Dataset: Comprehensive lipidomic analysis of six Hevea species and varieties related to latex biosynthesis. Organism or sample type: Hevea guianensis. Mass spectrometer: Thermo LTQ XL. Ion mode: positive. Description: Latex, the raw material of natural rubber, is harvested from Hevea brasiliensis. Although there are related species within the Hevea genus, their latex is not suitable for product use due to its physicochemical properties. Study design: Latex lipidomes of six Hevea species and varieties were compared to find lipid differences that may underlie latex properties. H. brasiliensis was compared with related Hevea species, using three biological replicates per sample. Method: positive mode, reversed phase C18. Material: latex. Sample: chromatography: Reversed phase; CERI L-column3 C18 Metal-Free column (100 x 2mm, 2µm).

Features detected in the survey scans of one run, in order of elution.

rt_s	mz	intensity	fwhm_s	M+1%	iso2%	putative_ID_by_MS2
1598	431.4	1.6e5	16	34	-
1598	883.7	1.0e5	20	61	-
1598	691.6	9.4e4	16	63	-
1598	838.7	5.7e4	16	49	-
1598	1033.8	2.1e4	16	-	-
1598	1023.8	1.9e4	16	-	-
1598	698.2	7.5e3	48	-	-
1602	909.8	5.3e5	20	60	22	C58H101O7+
1602	931.7	8.4e4	16	54	-
1602	928.8	6.5e4	20	56	-
1602	947.7	5.7e4	20	63	-
1602	1003.7	2.5e4	24	60	-
1602	305.2	1.7e4	36	-	-
1602	905.7	1.4e4	16	-	-
1606	965.8	3.2e5	20	69	26
1606	1010.8	7.8e4	32	63	26
1606	647.5	4.7e4	16	-	-
1606	663.5	1.8e4	83	49	-
1606	988.8	1.6e4	16	-	-
1610	1427.4	2.9e4	16	-	-
1610	1425.4	2.7e4	16	-	-
1610	1541.4	1.1e4	16	-	-
1614	923.8	2.8e5	16	63	-
1614	1077.6	2.5e4	20	57	-
1614	945.7	2.3e4	20	69	-
1614	685.6	2.3e4	40	-	-
1614	1122.7	1.9e4	24	67	-
1614	948.8	1.2e4	28	-	-
1614	875.8	9.7e3	16	-	-
1614	782.7	9.1e3	28	-	-
1618	939.8	8.2e5	16	61	21
1618	984.8	4.8e5	12	61	23
1618	961.7	9.8e4	16	-	-
1618	807.2	2.1e4	71	-	-
1618	1415.4	1.8e4	24	121	-
1618	846.8	1.7e4	16	51	-
1618	281.1	8.0e3	52	-	-
1622	898.8	4.2e5	28	67	27	TG 54:5, C57H100O6 [M+NH4]+
1622	722.6	3.4e5	20	48	13
1622	926.8	2.5e5	20	66	-
